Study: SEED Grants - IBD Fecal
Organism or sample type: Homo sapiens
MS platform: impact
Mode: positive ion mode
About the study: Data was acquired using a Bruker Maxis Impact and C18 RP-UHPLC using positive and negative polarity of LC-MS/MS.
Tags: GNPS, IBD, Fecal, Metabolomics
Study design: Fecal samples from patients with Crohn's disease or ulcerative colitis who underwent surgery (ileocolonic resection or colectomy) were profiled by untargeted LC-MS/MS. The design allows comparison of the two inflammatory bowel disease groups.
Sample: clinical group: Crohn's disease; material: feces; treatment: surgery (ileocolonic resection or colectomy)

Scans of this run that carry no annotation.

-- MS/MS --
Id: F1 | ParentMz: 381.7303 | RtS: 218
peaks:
89.0627: 100
277.0986: 77
359.1854: 66
133.0880: 64
233.0725: 63
251.0825: 60
218.1012: 40
177.1136: 38
207.0560: 36
240.1146: 35
189.0452: 28
163.0305: 27
365.1525: 27
321.1236: 26

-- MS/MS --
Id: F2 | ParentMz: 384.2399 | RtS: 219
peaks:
89.0624: 100
133.0875: 71
73.0315: 40
102.0700: 24
177.1142: 18
124.0829: 17
80.0565: 14
58.0466: 14
87.0471: 9
146.0955: 6
134.0930: 5
381.7008: 4
155.0998: 4
111.0742: 4

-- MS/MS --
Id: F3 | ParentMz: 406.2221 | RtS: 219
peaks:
406.2220: 100
403.7146: 22
403.2129: 12
404.2172: 6
233.0722: 6
251.0832: 6
89.0626: 6
277.0982: 6
133.0883: 5
207.0559: 5
381.7010: 3
177.1130: 3
218.1014: 3
381.2003: 3

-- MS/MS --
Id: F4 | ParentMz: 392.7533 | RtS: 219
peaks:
133.0877: 100
89.0623: 98
177.1137: 45
102.0701: 15
124.0828: 14
144.0786: 12
73.0313: 12
87.0468: 9
134.0914: 8
391.2018: 6
80.0570: 6
221.1405: 6
58.0465: 5
331.1782: 5

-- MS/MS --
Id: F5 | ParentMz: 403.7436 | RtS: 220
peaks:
133.0876: 100
381.1999: 93
251.0833: 82
89.0622: 77
277.0977: 77
233.0720: 77
207.0558: 60
240.1144: 55
218.1003: 53
196.0887: 43
177.1144: 42
321.1251: 41
262.1283: 40
381.7007: 39

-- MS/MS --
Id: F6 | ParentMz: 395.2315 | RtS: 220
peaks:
89.0626: 100
133.0880: 73
177.1141: 42
144.0793: 14
221.1389: 9
73.0323: 9
124.0834: 8
347.1702: 7
199.0965: 7
375.1958: 7
331.1790: 7
180.1056: 7
287.1491: 7
80.0582: 6

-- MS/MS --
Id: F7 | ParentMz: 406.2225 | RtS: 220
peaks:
406.2218: 100
403.7146: 17
403.2137: 13
233.0719: 6
133.0875: 6
89.0628: 5
251.0823: 5
277.0981: 5
404.2169: 4
207.0556: 4
381.7014: 4
177.1142: 3
381.2007: 3
240.1152: 3

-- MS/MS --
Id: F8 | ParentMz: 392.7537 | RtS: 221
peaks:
133.0880: 100
89.0628: 96
177.1133: 32
180.1032: 20
102.0700: 19
124.0814: 18
144.0787: 12
58.0473: 11
73.0327: 10
287.1479: 9
166.0914: 9
131.0707: 9
80.0564: 8
331.1759: 8

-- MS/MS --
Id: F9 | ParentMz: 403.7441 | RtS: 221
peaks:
277.0978: 100
89.0626: 99
133.0879: 97
233.0723: 88
251.0831: 77
381.2029: 70
207.0567: 66
196.0880: 62
218.1011: 58
177.1143: 45
174.0753: 45
240.1150: 45
321.1248: 44
381.7045: 36

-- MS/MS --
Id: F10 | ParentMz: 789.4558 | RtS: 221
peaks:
789.4551: 100
133.0881: 1

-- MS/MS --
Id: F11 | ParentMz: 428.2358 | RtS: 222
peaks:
428.2360: 100
425.2273: 18
425.7285: 18
426.2311: 5
133.0872: 4
233.0728: 4
277.0992: 4
251.0832: 4
89.0625: 4
403.2140: 3
177.1142: 3
207.0558: 3
403.7148: 2
196.0872: 2

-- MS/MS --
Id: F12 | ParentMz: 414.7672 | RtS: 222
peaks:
89.0624: 100
133.0876: 93
177.1145: 50
102.0703: 15
144.0775: 13
124.0829: 11
73.0316: 11
80.0575: 8
221.1390: 8
391.1985: 6
87.0474: 6
375.2070: 5
134.0903: 5
331.1730: 5

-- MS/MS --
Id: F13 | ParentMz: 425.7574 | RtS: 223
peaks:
277.0990: 100
403.2131: 100
133.0876: 99
251.0828: 80
89.0621: 74
233.0717: 73
177.1134: 72
218.1010: 59
207.0561: 57
240.1141: 51
262.1275: 46
196.0883: 40
403.7166: 39
321.1262: 39

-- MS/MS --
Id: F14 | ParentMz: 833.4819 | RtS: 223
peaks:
833.4821: 100
133.0879: 1
89.0613: 1

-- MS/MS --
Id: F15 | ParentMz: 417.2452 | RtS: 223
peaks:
89.0623: 100
133.0878: 93
177.1143: 47
144.0783: 21
221.1400: 11
102.0709: 9
87.0478: 9
131.0710: 8
124.0819: 8
134.0911: 7
347.1712: 7
375.2047: 7
287.1485: 6
73.0310: 6

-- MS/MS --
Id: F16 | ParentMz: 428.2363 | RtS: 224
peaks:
428.2363: 100
425.2272: 19
425.7292: 17
133.0889: 5
89.0625: 5
251.0826: 4
426.2292: 4
233.0722: 4
403.2144: 4
277.0977: 3
207.0564: 3
177.1145: 3
403.7164: 3
262.1277: 3

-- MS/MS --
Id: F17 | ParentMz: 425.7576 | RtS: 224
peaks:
133.0883: 100
277.0988: 87
89.0618: 82
251.0830: 78
403.2137: 71
233.0721: 68
177.1131: 66
207.0562: 59
240.1156: 54
196.0877: 50
218.1006: 42
262.1269: 40
144.0796: 37
321.1241: 37

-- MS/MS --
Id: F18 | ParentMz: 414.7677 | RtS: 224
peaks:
133.0892: 100
89.0625: 90
177.1153: 28
144.0800: 16
221.1357: 11
124.0805: 11
58.0459: 10
102.0707: 9
80.0615: 8
375.2021: 8
131.0722: 7
73.0311: 7
134.0883: 7
347.1640: 7

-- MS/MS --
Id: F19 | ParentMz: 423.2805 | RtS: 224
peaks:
133.0875: 100
403.2131: 92
89.0630: 76
251.0833: 68
277.0987: 62
240.1147: 61
233.0698: 57
218.1013: 55
207.0573: 45
196.0887: 44
262.1294: 43
177.1136: 38
409.1813: 33
403.7141: 29

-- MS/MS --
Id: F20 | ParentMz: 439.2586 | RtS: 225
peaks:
133.0878: 100
89.0626: 95
177.1141: 63
144.0777: 24
102.0704: 14
221.1404: 11
124.0819: 10
87.0470: 9
134.0907: 8
131.0708: 7
80.0577: 7
435.2256: 7
166.0919: 6
90.0657: 6

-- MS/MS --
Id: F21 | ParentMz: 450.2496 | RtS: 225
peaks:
450.2493: 100
447.2407: 21
447.7424: 12
448.2431: 4
133.0877: 4
89.0625: 3
425.2291: 3
277.0988: 3
177.1135: 3
144.0801: 2
233.0720: 2
251.0829: 2
218.0999: 2
240.1156: 1

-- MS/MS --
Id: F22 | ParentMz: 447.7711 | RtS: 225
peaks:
133.0879: 100
89.0621: 62
177.1145: 62
425.2274: 58
277.0978: 47
144.0794: 40
251.0828: 39
233.0719: 36
218.1010: 34
207.0564: 30
240.1139: 28
425.7286: 27
262.1278: 24
196.0880: 21

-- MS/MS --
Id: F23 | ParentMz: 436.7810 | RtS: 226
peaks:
133.0877: 100
89.0625: 86
177.1143: 44
102.0700: 15
144.0794: 12
87.0467: 10
435.2260: 9
80.0573: 9
221.1396: 9
124.0825: 8
73.0318: 7
134.0907: 7
287.1500: 6
331.1756: 6

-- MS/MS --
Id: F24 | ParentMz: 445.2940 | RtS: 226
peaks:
133.0880: 100
89.0624: 71
425.2282: 67
277.0981: 52
177.1149: 48
196.0874: 39
233.0728: 38
144.0783: 37
251.0826: 36
240.1148: 33
207.0566: 32
218.1024: 30
425.7286: 27
262.1278: 24

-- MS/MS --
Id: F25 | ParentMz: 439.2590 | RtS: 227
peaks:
89.0623: 100
133.0882: 92
177.1142: 49
144.0801: 29
221.1418: 15
102.0696: 14
124.0823: 13
73.0315: 10
131.0705: 10
87.0457: 9
435.2264: 8
243.1207: 7
166.0929: 7
178.1173: 6

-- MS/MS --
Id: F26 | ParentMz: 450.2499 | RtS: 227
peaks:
450.2501: 100
447.2412: 21
447.7431: 13
177.1149: 4
133.0874: 4
448.2444: 4
233.0711: 3
89.0622: 3
251.0822: 2
425.2285: 2
196.0894: 2
425.7289: 2
144.0774: 2
277.0995: 2

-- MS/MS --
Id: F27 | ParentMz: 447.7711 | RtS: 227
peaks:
89.0622: 100
133.0879: 88
177.1144: 69
425.2279: 44
277.1003: 39
144.0785: 32
284.1418: 31
218.1025: 28
251.0824: 27
240.1174: 25
233.0708: 22
166.0915: 20
207.0557: 20
262.1293: 19

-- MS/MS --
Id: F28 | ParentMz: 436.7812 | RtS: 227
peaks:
133.0872: 100
89.0622: 75
177.1155: 49
435.2272: 15
144.0776: 13
221.1396: 10
73.0324: 9
175.1027: 8
124.0824: 7
331.1734: 7

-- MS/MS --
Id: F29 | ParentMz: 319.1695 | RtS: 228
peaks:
148.0776: 100
166.0879: 63
194.0831: 57
134.0617: 21
176.0721: 17
149.0818: 12
135.0693: 11
106.0671: 8
167.0905: 6
132.0838: 6
136.0761: 6
259.1451: 5
124.0775: 5
195.0881: 5

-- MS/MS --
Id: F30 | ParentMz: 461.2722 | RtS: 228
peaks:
133.0879: 100
89.0624: 79
177.1141: 57
144.0787: 27
102.0698: 13
221.1413: 11
166.0933: 8
134.0919: 8
131.0716: 6
331.1768: 5
80.0574: 5
87.0476: 5
124.0825: 5
287.1506: 5
